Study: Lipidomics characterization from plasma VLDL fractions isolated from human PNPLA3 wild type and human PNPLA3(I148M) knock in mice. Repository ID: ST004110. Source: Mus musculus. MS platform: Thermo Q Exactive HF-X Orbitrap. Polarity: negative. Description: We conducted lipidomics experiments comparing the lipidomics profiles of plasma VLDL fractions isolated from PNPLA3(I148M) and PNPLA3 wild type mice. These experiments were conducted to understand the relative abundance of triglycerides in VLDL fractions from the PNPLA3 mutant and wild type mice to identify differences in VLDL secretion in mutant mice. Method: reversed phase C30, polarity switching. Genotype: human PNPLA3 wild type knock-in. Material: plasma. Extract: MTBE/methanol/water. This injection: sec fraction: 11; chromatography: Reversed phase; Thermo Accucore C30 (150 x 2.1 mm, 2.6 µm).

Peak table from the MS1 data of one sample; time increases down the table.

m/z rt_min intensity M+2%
243.061 7.00 6.4e4 -
226.966 7.02 9.1e4 -
532.932 7.02 7.4e4 -
514.894 7.02 7.3e4 -
503.907 7.02 6.2e4 -
517.922 7.02 5.1e4 -
588.836 7.03 1.3e5 -
573.891 7.03 9.1e4 -
245.989 7.03 6.4e4 -
660.817 7.03 6.2e4 -
301.527 7.05 5.4e4 -
480.961 7.06 9.8e4 -
692.782 7.06 6.7e4 -
623.865 7.08 7.0e4 -
838.949 7.08 6.3e4 -
362.942 7.09 6.5e4 -
506.897 7.11 2.1e5 -
736.586 7.11 9.7e4 -
492.856 7.11 9.6e4 -
367.136 7.11 5.0e4 -
534.932 7.12 1.2e5 -
249.963 7.12 7.4e4 -
574.819 7.12 6.3e4 -
304.914 7.12 6.2e4 -
458.895 7.14 1.0e5 -
250.981 7.14 7.2e4 -
602.916 7.14 6.1e4 -
540.835 7.14 5.6e4 -
231.048 7.14 5.0e4 -
225.011 7.15 1.1e5 -
353.955 7.15 7.4e4 -
343.124 7.15 6.1e4 -
347.876 7.15 5.5e4 -
619.871 7.17 9.7e4 -
544.849 7.17 5.3e4 -
465.305 7.18 2.2e5 -
763.605 7.18 6.3e4 -
636.815 7.18 5.8e4 -
602.854 7.19 1.4e5 -
472.936 7.19 1.2e5 -
686.790 7.19 1.0e5 -
621.868 7.19 9.4e4 -
230.042 7.19 6.9e4 -
605.855 7.19 6.8e4 -
568.893 7.21 2.0e5 -
624.859 7.21 1.6e5 -
590.898 7.21 1.1e5 -
249.214 7.21 1.1e5 -
668.842 7.21 1.1e5 -
508.893 7.21 1.0e5 -
644.805 7.21 8.5e4 -
517.922 7.21 5.0e4 -
600.920 7.22 9.7e4 -
357.117 7.22 7.5e4 -
359.108 7.22 7.1e4 -
532.932 7.22 6.8e4 -
548.883 7.24 1.0e5 -
236.930 7.24 8.9e4 -
727.650 7.24 7.6e4 -
299.098 7.24 6.2e4 -
212.882 7.24 5.8e4 -
522.911 7.25 8.2e4 -
735.583 7.27 2.0e5 -
550.945 7.27 1.7e5 -
690.784 7.27 9.0e4 -
256.955 7.27 6.7e4 -
248.949 7.28 2.2e5 -
814.603 7.28 2.0e5 -
536.929 7.28 1.9e5 -
576.883 7.28 1.1e5 -
486.953 7.28 9.7e4 -
744.599 7.28 7.5e4 -
346.860 7.28 5.8e4 -
554.874 7.30 1.8e5 -
552.943 7.30 1.5e5 -
794.633 7.30 7.5e4 -
357.905 7.30 5.6e4 -
638.813 7.31 1.4e5 -
353.955 7.31 9.0e4 -
642.808 7.33 1.5e5 -
610.843 7.33 1.3e5 -
607.853 7.33 9.8e4 -
248.829 7.33 9.7e4 -
737.582 7.33 7.2e4 -
838.949 7.33 6.8e4 -
239.903 7.34 5.7e4 -
538.927 7.36 2.0e5 -
225.008 7.36 1.6e5 -
762.603 7.36 1.1e5 -
505.904 7.36 8.1e4 -
623.865 7.36 8.0e4 -
230.041 7.36 7.3e4 -
301.525 7.36 6.8e4 -
229.008 7.36 5.9e4 -
554.939 7.37 9.3e4 -
294.179 7.37 5.3e4 -
484.955 7.39 1.6e5 -
626.856 7.39 7.4e4 -
472.912 7.39 7.2e4 -
378.933 7.39 6.1e4 -
